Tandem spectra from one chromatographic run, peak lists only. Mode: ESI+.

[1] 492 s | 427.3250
mass	Height
86.0986	6
118.9225	4
162.9453	10
162.9522	12
222.0241	12
232.9905	18
264.2629	16
376.4108	12
418.3257	33
427.3263	100

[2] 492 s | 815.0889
mass	Height
184.0743	100
185.0727	3
427.0128	14
603.0221	26
621.0312	11
621.0581	9
632.6448	3
797.0309	5
797.0497	2

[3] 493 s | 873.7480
mass	Height
184.0733	19
815.6954	100
873.7440	8

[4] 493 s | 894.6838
mass	Height
184.0738	17
262.0517	8
837.6624	5
876.6655	7
876.7207	6
894.6833	100

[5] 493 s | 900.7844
mass	Height
86.0992	3
198.0895	2
695.6237	3
717.6119	13
829.7039	4
841.6040	65
897.8340	2
897.9101	3
900.7816	100

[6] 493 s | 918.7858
mass	Height
104.1085	3
184.0712	1
654.6227	1
717.6057	1
778.5921	1
821.6439	1
838.6995	2
841.6040	4
858.6440	1
859.5660	1
859.5919	1
888.6520	1
900.6588	1
915.8812	1
918.7943	100

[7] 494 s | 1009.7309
mass	Height
184.0732	14
815.6959	100
1009.7234	21

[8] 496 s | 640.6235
mass	Height
116.9693	8
165.0924	13
184.0768	2
195.0367	34
236.2389	3
254.2415	5
282.0132	3
282.2715	3
282.2857	5
300.2862	6
340.2945	2
429.3624	5
429.3801	4
605.5376	10
605.5685	12
622.6159	54
623.5452	10
640.6176	100

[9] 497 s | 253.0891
mass	Height
59.0651	40
114.9515	3
116.9690	85
134.9803	5
152.9900	3
195.0362	100
253.0884	8

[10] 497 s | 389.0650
mass	Height
116.9689	37
134.9793	5
152.9906	3
195.0362	100
371.0544	18
389.0639	6

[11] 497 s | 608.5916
mass	Height
217.0160	7
224.2379	9
236.2377	39
238.2539	5
250.2562	13
572.5881	16
590.5836	100

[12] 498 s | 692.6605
mass	Height
59.0661	21
205.2122	2
262.2488	1
692.6616	100

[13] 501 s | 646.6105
mass	Height
121.1042	1
217.0200	1
250.2546	3
252.2697	1
260.2307	1
262.2503	14
263.2437	1
264.2811	1
280.2630	4
298.2666	1
616.5716	1
616.5939	2
616.6224	1
628.6065	9
628.6297	1
628.6425	1
644.5530	1
646.6093	100

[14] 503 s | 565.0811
mass	Height
116.9681	4
195.0361	27
268.9494	4
310.9971	6
329.0071	13
353.0462	4
371.0535	100
565.0782	6

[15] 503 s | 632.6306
mass	Height
139.0795	1
184.0725	1
252.2679	2
264.2694	33
282.2791	5
368.3889	2
602.6258	5
614.6097	2
614.6307	1
630.6191	1
632.6289	100

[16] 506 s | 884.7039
mass	Height
184.0743	1
184.0828	1
195.0402	2
237.0811	3
237.0873	1
337.2832	1
550.4879	1
629.4583	1
644.5744	1
644.5911	10
764.5542	3
824.4860	2
824.5427	4
824.5665	3
824.6248	2
866.5872	1
884.7015	100

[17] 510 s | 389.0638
mass	Height
116.9687	38
134.9790	5
152.9883	3
195.0359	100
371.0520	16
389.0651	5

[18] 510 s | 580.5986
mass	Height
57.0754	1
96.0937	2
123.1184	1
253.2543	4
268.2968	28
312.3209	9
562.5640	5
562.5898	33
580.5994	100

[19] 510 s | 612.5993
mass	Height
149.1306	9
264.2686	98
313.2807	100
339.2934	69
577.5230	90
577.5552	18
612.5939	56

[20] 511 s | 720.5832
mass	Height
184.0728	16
184.0829	4
404.3125	9
432.3517	47
579.5216	100
642.5538	8
718.2557	8

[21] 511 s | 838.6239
mass	Height
217.0183	8
644.5885	100
655.6101	4
761.5014	2
779.6129	8
791.5356	2
838.6241	65

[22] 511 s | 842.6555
mass	Height
116.9680	9
152.9858	4
184.0733	12
195.0356	98
630.6204	2
630.6487	2
779.6224	11
842.6528	100

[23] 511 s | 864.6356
mass	Height
217.0170	6
670.6065	100
864.6329	33

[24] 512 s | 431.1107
mass	Height
116.9690	21
134.9785	3
195.0366	58
237.0826	100
431.1080	4

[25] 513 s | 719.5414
mass	Height
184.0761	3
351.2126	7
701.5473	6
719.5394	100

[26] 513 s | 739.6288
mass	Height
59.0638	8
370.3525	16
370.3725	5
654.6366	34
739.6295	100

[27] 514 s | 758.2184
mass	Height
147.0675	1
221.0847	2
266.9978	2
281.0503	15
295.0989	1
299.0620	1
326.9613	2
341.0182	7
355.0714	4
369.1244	1
400.9901	1
415.0380	4
429.0882	9
474.9932	1
503.1083	13
563.0814	1
741.2019	1
758.2183	100

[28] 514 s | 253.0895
mass	Height
59.0647	40
88.9376	3
114.9548	4
116.9691	77
134.9787	5
152.9894	3
195.0355	100

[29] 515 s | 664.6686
mass	Height
59.0636	13
278.2903	8
279.2887	5
280.2924	6
495.2646	9
496.2599	5
496.2798	6
551.3195	6
552.3293	6
606.6217	8
608.3795	15
628.6261	16
629.5366	24
646.5360	5
646.6415	75
647.5356	3
647.5450	5
664.6642	100

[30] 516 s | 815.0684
mass	Height
184.0729	4
232.9837	3
324.9072	4
427.0093	52
445.0177	3
603.0274	100
621.0409	86
797.0532	69
815.0667	34

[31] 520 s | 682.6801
mass	Height
59.0653	7
184.0778	9
264.2757	8
451.6845	7
609.3947	3
622.3100	6
658.6112	100
658.6534	9

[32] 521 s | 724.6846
mass	Height
59.0631	7
59.0720	11
203.1785	14
264.2654	8
283.2846	8
364.2758	37
369.3493	100
370.3546	65
371.3543	28
608.3853	12
619.6315	60
642.6367	49
664.4477	37
664.4821	62
680.5812	25
689.5048	50

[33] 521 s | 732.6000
mass	Height
184.0740	59
359.2948	10
409.3289	4
433.3295	11
435.3347	33
435.3670	4
437.3549	54
461.3516	8
571.4665	13
573.4827	30
599.5087	44
630.5413	13
697.5864	14
732.6094	100

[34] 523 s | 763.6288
mass	Height
59.0660	7
180.9792	1
184.0741	8
185.0697	1
418.3481	6
619.4773	1
703.5488	6
745.6492	5
761.1713	2
763.6205	100

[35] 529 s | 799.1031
mass	Height
217.0181	59
393.0385	3
411.0453	100
587.0529	16
605.0737	35
781.0746	8
799.0987	14

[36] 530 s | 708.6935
mass	Height
59.0650	9
123.1177	1
264.2694	1
409.3299	7
411.3473	7
435.3384	1
435.3550	1
437.3583	6
437.3737	5
463.3778	4
519.4363	1
547.4769	2
575.4937	14
575.5293	3
607.3885	1
632.6317	4
650.6370	1
708.6927	100

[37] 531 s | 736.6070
mass	Height
179.0007	17
418.3350	42
431.2795	32
701.5762	100
736.5961	56

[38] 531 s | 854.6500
mass	Height
184.0708	13
217.0193	20
597.4762	11
657.6425	11
657.6821	9
660.5803	9
660.6019	18
660.6296	100
660.6637	6
671.5417	3
672.6378	26
794.5242	9
836.6951	3
851.7244	10
854.6536	5

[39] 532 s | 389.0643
mass	Height
116.9691	37
134.9793	5
152.9900	3
195.0363	100
371.0539	16
389.0641	5

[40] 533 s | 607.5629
mass	Height
85.1048	1
195.0418	3
217.0134	2
607.5605	100

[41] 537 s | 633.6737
mass	Height
252.2668	9
253.2725	7
264.2680	100
264.2932	3
265.2716	74
282.2788	14
283.2830	9
368.3922	4
369.3860	4
603.6230	9
615.6255	31
631.6311	2

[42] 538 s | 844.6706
mass	Height
116.9694	5
184.0729	5
195.0358	84
549.4897	2
632.6305	4
650.6377	2
786.5997	4
827.7106	6
842.0138	2
844.6726	100

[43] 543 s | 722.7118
mass	Height
59.0644	16
179.1778	1
278.2912	1
369.3497	3
423.3439	2
435.3457	2
437.3544	2
449.3617	2
452.2266	2
547.4700	1
575.4948	2
589.5194	2
589.5400	1
646.6361	4
646.6766	1
704.6814	2
720.3184	1
722.7106	100

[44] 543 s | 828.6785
mass	Height
184.0726	27
195.0387	100
241.1980	4
260.2095	11
313.2833	7
314.2915	5
552.5042	15
571.4764	25
572.4627	32
572.4897	7
599.4982	14
634.6445	5
645.4728	7
645.4874	17
769.4474	8
769.4785	51
810.7134	16
811.6478	21

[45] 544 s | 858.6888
mass	Height
116.9679	4
184.0732	31
185.0800	2
195.0365	100
598.4895	3
599.4988	2
646.6526	2
675.5225	4
728.4848	2
758.4889	2
763.4884	2
763.5318	2
775.5385	5
793.5536	5
854.7183	6
854.7589	10

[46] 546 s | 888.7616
mass	Height
571.4687	12
573.4925	6
575.5015	8
577.5146	7
588.4662	8
590.4808	9
591.4930	12
592.4991	5
593.4905	5
597.4856	10
601.5118	12
602.5159	7
615.4813	5
835.7054	5
853.7257	81
871.7315	6
871.7545	5
888.7576	100

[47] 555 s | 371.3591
mass	Height
116.9696	48
118.9853	2
134.9803	5
136.1221	3
152.9883	4
182.8388	2
184.8563	6
195.0358	100
204.1818	6
237.0826	4
266.9973	4
268.9487	17
275.2624	3
286.9653	3
310.9951	15
329.0060	34
353.0435	4
371.3562	43

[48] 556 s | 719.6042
mass	Height
195.0347	28
604.5338	100
701.5778	54

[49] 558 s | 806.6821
mass	Height
184.0730	60
495.4362	42
521.4580	4
523.4658	8
523.5028	5
547.4777	9
549.4813	16
561.4581	5
575.4976	40
577.5225	64
603.5349	18
623.4927	11
721.4566	7
743.4508	8
747.4909	7
747.5240	6
789.6616	21
806.6817	100

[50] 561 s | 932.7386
mass	Height
241.1924	2
293.2108	1
339.2793	3
587.4818	6
597.4934	3
604.5568	6
615.4652	4
621.4390	2
621.4860	35
623.5031	19
625.5007	3
625.5471	7
631.4957	8
637.4866	3
650.5202	3
915.7038	7
915.7419	5
932.7297	100

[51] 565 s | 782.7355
mass	Height
184.0735	41
236.2359	3
264.2684	18
280.2644	1
495.4417	2
502.4972	14
509.4176	3
523.4750	12
551.5029	30
577.5070	3
599.4951	8
723.4987	7
747.6149	3
765.6417	2
780.1022	2
782.7369	100

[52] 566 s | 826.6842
mass	Height
184.0714	4
507.4416	3
522.5249	4
529.4207	6
531.4390	2
567.4379	2
569.4600	3
571.4677	2
597.4747	2
599.5057	2
602.5257	2
603.5248	4
793.6247	3
808.5816	12
808.7521	5
809.6619	7
824.0619	2
826.6862	100

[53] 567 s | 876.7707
mass	Height
555.4368	6
557.4573	10
577.4832	72
577.5224	15
589.5240	23
591.4987	15
597.4899	8
603.5288	37
617.5162	6
619.4865	6
621.4822	14
794.6234	8
816.6536	13
858.7028	15
858.7213	6
859.6708	10
859.7393	6
876.7641	100

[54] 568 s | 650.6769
mass	Height
184.0680	1
264.2651	5
268.3002	10
282.2934	5
282.3206	11
296.3347	8
296.3495	2
368.3847	4
382.4008	3
630.6491	5
632.6149	4
632.6680	29
650.6743	100

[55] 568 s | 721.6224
mass	Height
59.0644	7
451.2241	16
580.5448	10
661.5688	5
721.6222	100

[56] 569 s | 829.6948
mass	Height
59.0633	2
184.0744	5
389.3639	1
532.4590	3
533.4460	2
547.4896	2
551.5270	2
556.4075	2
574.5135	2
575.5012	4
646.4766	3
770.5003	8
811.5650	2
811.6635	2
812.6700	8
827.0457	5
827.0897	2
829.7010	100

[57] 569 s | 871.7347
mass	Height
195.0342	3
277.2157	3
520.4985	1
572.4968	1
577.5139	6
577.5349	4
587.4882	1
588.4664	1
589.4796	13
593.4396	1
615.4370	1
615.4980	16
764.5134	1
868.9127	1
868.9460	2
869.6536	5
869.7256	2
871.7271	100

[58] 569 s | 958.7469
mass	Height
59.0662	3
149.1356	1
361.2611	3
599.4829	3
605.5422	7
613.4929	3
647.4989	11
649.5001	5
649.5242	7
897.6874	20
897.7474	16
941.7221	10
958.7433	100

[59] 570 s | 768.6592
mass	Height
109.1049	5
121.1027	3
147.1158	4
149.1296	2
151.0782	11
177.1602	7
184.0745	34
211.0904	3
217.1973	2
310.3166	3
409.3772	1
627.5135	5
627.5375	14
751.6239	11
768.6513	100

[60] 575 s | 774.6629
mass	Height
161.1332	4
184.0737	3
239.2356	1
494.4284	1
501.3904	23
501.4318	3
520.5111	2
523.4728	2
551.4987	33
756.5389	5
756.6160	1
756.6751	4
769.6389	1
774.6596	100

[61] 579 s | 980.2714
mass	Height
147.0667	2
207.0301	1
281.0496	9
341.0080	3
355.0681	12
429.0896	16
429.1158	1
503.1040	14
980.2755	100

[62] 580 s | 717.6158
mass	Height
161.1331	3
179.1436	1
184.0717	14
217.1929	2
219.2047	4
243.2119	3
259.2442	4
293.2141	3
349.2727	3
367.3346	3
369.3573	55
715.2283	2
717.6165	100

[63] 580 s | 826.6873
mass	Height
161.1318	3
184.0732	4
265.2552	1
520.5106	1
525.3901	8
527.4092	17
529.4260	8
548.4899	3
570.5239	1
575.4957	1
600.4893	2
603.5334	41
605.1440	1
808.5944	8
808.6730	1
808.7062	1
824.0791	1
826.6862	100

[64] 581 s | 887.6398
mass	Height
277.2187	1
547.4739	1
572.4713	2
574.4995	3
575.5021	34
576.5042	54
588.4749	2
599.5029	7
600.5022	9
601.5073	4
601.5168	3
601.5417	2
602.5212	11
745.5858	2
849.7018	4
869.7086	6
870.7134	12
887.6511	100

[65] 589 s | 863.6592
mass	Height
149.1280	1
151.1476	1
197.0821	1
235.0959	2
314.2776	1
548.4607	1
549.4807	2
550.4897	4
563.4382	1
575.5046	16
576.5054	27
576.5657	1
577.5134	4
578.5229	2
602.5198	4
603.5323	7
604.5389	11
863.6539	100

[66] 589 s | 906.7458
mass	Height
299.2351	1
337.2814	1
559.4703	3
560.4720	1
573.4842	15
577.5186	1
585.4882	3
587.4943	1
607.4725	1
607.5326	2
609.4850	7
609.5223	1
611.5010	1
635.4990	7
765.5934	1
848.6786	2
889.7253	12
906.7490	100

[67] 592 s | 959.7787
mass	Height
59.0659	6
521.4557	1
597.4858	1
599.4954	1
874.6949	35
899.6601	3
899.7020	13
899.7562	2
901.7062	7
959.7750	100

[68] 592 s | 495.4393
mass	Height
259.0635	35
495.4409	100

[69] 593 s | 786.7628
mass	Height
125.0011	3
184.0729	100
185.0755	4
236.2378	3
264.2663	15
502.4863	3
516.5125	6
530.5279	10
784.1128	5
786.7671	68

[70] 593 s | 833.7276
mass	Height
211.2040	2
263.2342	3
311.2534	2
519.4391	19
521.4507	62
533.4388	2
545.4515	19
547.4689	43
549.4870	6
557.4656	2
562.4840	2
573.4854	39
575.5013	24
579.4835	3
601.5126	20
757.5826	2
783.6680	2
833.7186	100

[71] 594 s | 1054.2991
mass	Height
184.0728	15
184.0854	4
185.0774	4
207.0438	1
266.9962	2
281.0517	8
295.1013	1
355.0674	12
355.1579	2
369.1240	3
415.0230	4
429.0891	5
503.1034	12
665.9838	2
860.0207	5
973.7175	19
973.7791	2
1054.2859	100

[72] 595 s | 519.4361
mass	Height
69.0744	1
83.0878	3
281.0512	23
325.2766	7
326.9765	7
519.4391	100

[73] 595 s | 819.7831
mass	Height
519.4387	16
520.4419	31
521.4546	47
522.4581	81
523.4708	39
524.4738	71
545.4541	49
546.4583	97
547.4702	29
548.4731	68
549.4851	13
550.4878	24
573.4844	44
574.4893	100
575.5010	20
576.5038	49
602.5203	18
802.6968	40

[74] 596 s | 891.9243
mass	Height
549.4836	4
573.4848	5
574.4876	8
575.5019	4
576.5058	7
577.5148	20
578.5200	63
579.5238	100
580.5251	77
591.4885	2
592.4971	2
604.5352	4
617.5076	5
618.5026	5
849.6904	2
874.7462	35

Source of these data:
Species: Homo sapiens
Sample: material: plasma; method: QTOF positive mode
Title: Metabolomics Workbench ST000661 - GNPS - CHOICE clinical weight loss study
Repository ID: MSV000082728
